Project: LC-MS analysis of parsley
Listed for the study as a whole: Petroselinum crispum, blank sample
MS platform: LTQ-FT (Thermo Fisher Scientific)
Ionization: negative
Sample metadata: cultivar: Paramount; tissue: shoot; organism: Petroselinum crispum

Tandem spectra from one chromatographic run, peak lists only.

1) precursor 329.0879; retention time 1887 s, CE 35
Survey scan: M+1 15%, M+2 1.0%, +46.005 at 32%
{"ms2": [[166.9588, 1000]]}

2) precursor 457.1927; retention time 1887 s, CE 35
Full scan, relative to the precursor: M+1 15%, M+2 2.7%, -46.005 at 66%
{"ms2": [[411.2913, 1000], [438.9844, 52]]}

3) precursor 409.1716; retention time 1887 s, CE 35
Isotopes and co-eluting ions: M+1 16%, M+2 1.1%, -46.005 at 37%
{"ms2": [[161.0426, 143], [235.0852, 60], [279.1195, 1000], [364.1721, 44], [365.2785, 58], [393.1406, 76]]}

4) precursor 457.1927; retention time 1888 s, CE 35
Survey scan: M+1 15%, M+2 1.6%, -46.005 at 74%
{"ms2": [[283.1342, 46], [329.3298, 40], [411.2492, 1000], [413.2973, 97], [421.2789, 50], [438.7920, 96]]}

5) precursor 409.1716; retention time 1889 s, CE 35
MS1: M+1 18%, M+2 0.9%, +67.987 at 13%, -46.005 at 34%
{"ms2": [[161.0485, 122], [174.9408, 42], [235.1873, 76], [279.1039, 1000], [351.1178, 57], [393.2790, 86]]}

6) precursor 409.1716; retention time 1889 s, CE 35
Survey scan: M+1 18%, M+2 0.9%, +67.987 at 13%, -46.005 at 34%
{"ms2": [[161.0274, 141], [235.1811, 69], [279.2343, 1000], [351.2043, 67], [365.1839, 49], [393.0734, 104]]}

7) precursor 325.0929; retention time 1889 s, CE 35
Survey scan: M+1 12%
{"ms2": [[119.0979, 64], [145.0723, 90], [162.9841, 1000], [265.0485, 50], [279.2154, 40], [281.2360, 43]]}

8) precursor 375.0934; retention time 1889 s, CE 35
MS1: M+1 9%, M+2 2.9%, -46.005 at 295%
{"ms2": [[147.1392, 147], [152.8518, 70], [172.8575, 148], [177.0471, 180], [195.1418, 195], [209.2544, 72], [212.9630, 240], [231.7748, 98], [255.1494, 385], [267.1977, 523], [275.1192, 78], [279.2208, 85], [285.1874, 199], [297.2512, 452], [302.1440, 71], [311.2176, 58], [316.8452, 52], [329.1542, 242], [331.1268, 484], [339.2990, 46], [341.1710, 1000], [345.2574, 692], [347.3932, 71], [357.3254, 455]]}

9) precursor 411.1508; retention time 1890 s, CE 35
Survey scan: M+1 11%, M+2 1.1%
{"ms2": [[160.9877, 146], [174.9974, 54], [235.0948, 119], [279.2450, 1000], [351.1551, 75], [365.2482, 41], [393.1703, 108]]}

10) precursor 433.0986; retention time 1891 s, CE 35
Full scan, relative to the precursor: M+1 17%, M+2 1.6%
{"ms2": [[149.9307, 85], [167.0123, 52], [167.9431, 303], [169.0223, 69], [178.9936, 40], [223.0657, 45], [239.1140, 126], [257.1607, 234], [283.0435, 84], [301.0749, 1000], [389.0811, 55], [415.1720, 691]]}

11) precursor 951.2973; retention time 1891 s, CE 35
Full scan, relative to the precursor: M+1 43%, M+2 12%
{"ms2": [[475.2475, 1000]]}

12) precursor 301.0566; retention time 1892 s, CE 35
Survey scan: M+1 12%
{"ms2": [[124.9599, 125], [150.0437, 44], [167.1627, 117], [167.9551, 1000], [168.9886, 493], [257.0437, 90], [283.0455, 912]]}

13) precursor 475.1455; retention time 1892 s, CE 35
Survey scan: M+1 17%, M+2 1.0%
{"ms2": [[157.0817, 134], [173.0456, 144], [175.0258, 169], [214.9276, 60], [299.2457, 171], [337.1210, 57], [339.3137, 52], [369.2931, 83], [395.2037, 112], [413.2096, 164], [415.1145, 491], [429.2475, 46], [439.2372, 170], [457.1909, 1000]]}

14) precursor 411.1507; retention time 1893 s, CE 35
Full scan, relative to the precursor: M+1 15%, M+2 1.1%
{"ms2": [[157.0174, 40], [161.0525, 163], [175.0295, 86], [235.1136, 200], [279.0894, 1000], [349.2958, 47], [351.1264, 201], [365.2213, 42], [393.2809, 282]]}

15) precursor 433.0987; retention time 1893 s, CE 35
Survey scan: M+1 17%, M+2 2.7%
{"ms2": [[150.0285, 73], [167.0443, 66], [167.9888, 242], [169.0580, 65], [179.0726, 43], [239.1037, 93], [257.0819, 212], [283.0040, 85], [301.0390, 1000], [389.0789, 73], [415.1987, 602]]}

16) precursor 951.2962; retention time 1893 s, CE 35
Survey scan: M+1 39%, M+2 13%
{"ms2": [[475.2522, 1000]]}

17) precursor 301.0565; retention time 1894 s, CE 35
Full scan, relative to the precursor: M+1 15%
{"ms2": [[125.0519, 127], [150.0107, 43], [151.1027, 45], [167.0172, 98], [167.9760, 1000], [168.9782, 478], [257.1689, 76], [283.1420, 865]]}

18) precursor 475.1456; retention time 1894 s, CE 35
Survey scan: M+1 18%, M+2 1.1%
{"ms2": [[156.9528, 147], [173.0495, 134], [174.9910, 108], [214.8873, 84], [299.0970, 156], [339.2095, 69], [357.2435, 63], [369.1837, 57], [395.2004, 134], [413.1882, 134], [415.1310, 400], [439.1921, 137], [457.2381, 1000]]}

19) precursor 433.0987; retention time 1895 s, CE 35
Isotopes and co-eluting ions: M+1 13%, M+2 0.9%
{"ms2": [[150.0366, 67], [166.9936, 74], [167.9814, 255], [169.0650, 81], [239.1001, 102], [257.1713, 220], [283.0776, 96], [301.1385, 1000], [389.1511, 57], [415.2094, 667]]}

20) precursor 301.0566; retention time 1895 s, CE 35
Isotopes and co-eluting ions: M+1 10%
{"ms2": [[125.1271, 116], [150.0130, 43], [167.8966, 1000], [168.9320, 433], [257.0609, 67], [283.0435, 835]]}

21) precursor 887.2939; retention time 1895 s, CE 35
{"ms2": [[411.3010, 125], [475.2023, 1000]]}

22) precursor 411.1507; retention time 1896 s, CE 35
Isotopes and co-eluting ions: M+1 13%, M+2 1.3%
{"ms2": [[129.0495, 73], [143.0306, 45], [156.9779, 149], [158.9164, 82], [160.9466, 290], [175.0359, 468], [175.9488, 72], [235.1737, 835], [236.2290, 126], [275.1487, 57], [279.2536, 1000], [280.2470, 208], [293.1664, 118], [349.1797, 244], [350.1729, 77], [351.1793, 581], [352.2534, 137], [375.2321, 41], [393.1857, 934], [394.1927, 236]]}

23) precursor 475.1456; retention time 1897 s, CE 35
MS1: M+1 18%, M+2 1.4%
{"ms2": [[157.0345, 142], [173.0154, 248], [174.9582, 189], [214.9480, 43], [299.1549, 175], [339.1262, 94], [357.3153, 53], [369.0754, 86], [395.2141, 114], [413.2645, 156], [415.1364, 406], [429.2942, 74], [439.2491, 133], [457.2106, 1000]]}

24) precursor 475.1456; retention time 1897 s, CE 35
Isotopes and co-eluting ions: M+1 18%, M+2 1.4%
{"ms2": [[156.9113, 158], [173.0460, 169], [174.0006, 50], [175.0753, 212], [215.0678, 133], [299.0967, 155], [300.1882, 130], [337.1328, 66], [339.2483, 43], [358.2710, 59], [370.2832, 66], [396.0605, 71], [413.2842, 118], [414.3098, 102], [415.2018, 252], [416.2176, 424], [439.1468, 58], [440.2240, 147], [457.1934, 674], [458.2435, 1000]]}

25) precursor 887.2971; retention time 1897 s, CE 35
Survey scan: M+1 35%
{"ms2": [[411.0762, 144], [475.3093, 1000], [869.0435, 44]]}

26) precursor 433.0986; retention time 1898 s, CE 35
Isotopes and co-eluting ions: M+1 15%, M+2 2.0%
{"ms2": [[149.9923, 70], [167.0201, 70], [168.0159, 291], [169.0255, 99], [179.0802, 50], [223.1079, 48], [239.1641, 104], [257.0761, 191], [283.0800, 100], [301.0700, 1000], [302.2086, 232], [389.2138, 70], [415.1875, 558], [416.2686, 176]]}

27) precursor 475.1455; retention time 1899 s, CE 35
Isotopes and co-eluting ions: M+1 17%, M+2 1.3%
{"ms2": [[156.9369, 158], [158.0133, 48], [172.9844, 128], [174.0266, 46], [175.0629, 163], [176.0513, 87], [215.1185, 102], [299.1843, 160], [300.1117, 153], [339.1277, 59], [357.3520, 60], [358.1430, 43], [370.2747, 58], [395.1886, 53], [396.2467, 121], [413.2906, 92], [414.2596, 65], [415.2639, 289], [416.2926, 375], [439.2210, 95], [440.2191, 176], [457.1506, 786], [458.2652, 1000]]}

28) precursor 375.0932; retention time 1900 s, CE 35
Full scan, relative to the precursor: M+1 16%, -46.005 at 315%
{"ms2": [[110.9772, 68], [138.1332, 68], [143.1610, 54], [147.0951, 217], [194.1528, 51], [237.0854, 51], [252.8976, 143], [255.1106, 43], [261.0496, 54], [267.3275, 68], [287.2907, 50], [310.9895, 58], [315.3743, 47], [331.1399, 131], [341.2851, 1000], [357.1758, 352], [359.3586, 111]]}

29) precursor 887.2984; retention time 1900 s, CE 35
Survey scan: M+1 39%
{"ms2": [[411.2295, 143], [475.2427, 1000]]}

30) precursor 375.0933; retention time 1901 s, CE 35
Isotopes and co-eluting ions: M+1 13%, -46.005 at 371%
{"ms2": [[147.0970, 1000], [165.2141, 85], [167.1171, 97], [168.9674, 311], [196.9652, 49], [213.0986, 223], [235.1007, 469], [273.2599, 120], [287.3456, 67], [297.3041, 371], [303.3771, 275], [313.1864, 67], [315.0938, 153], [327.1350, 185], [329.3188, 336], [330.2938, 299], [331.3224, 385], [332.9983, 115], [340.1934, 55], [341.3101, 796], [344.8221, 165], [347.2344, 220], [357.1059, 698]]}
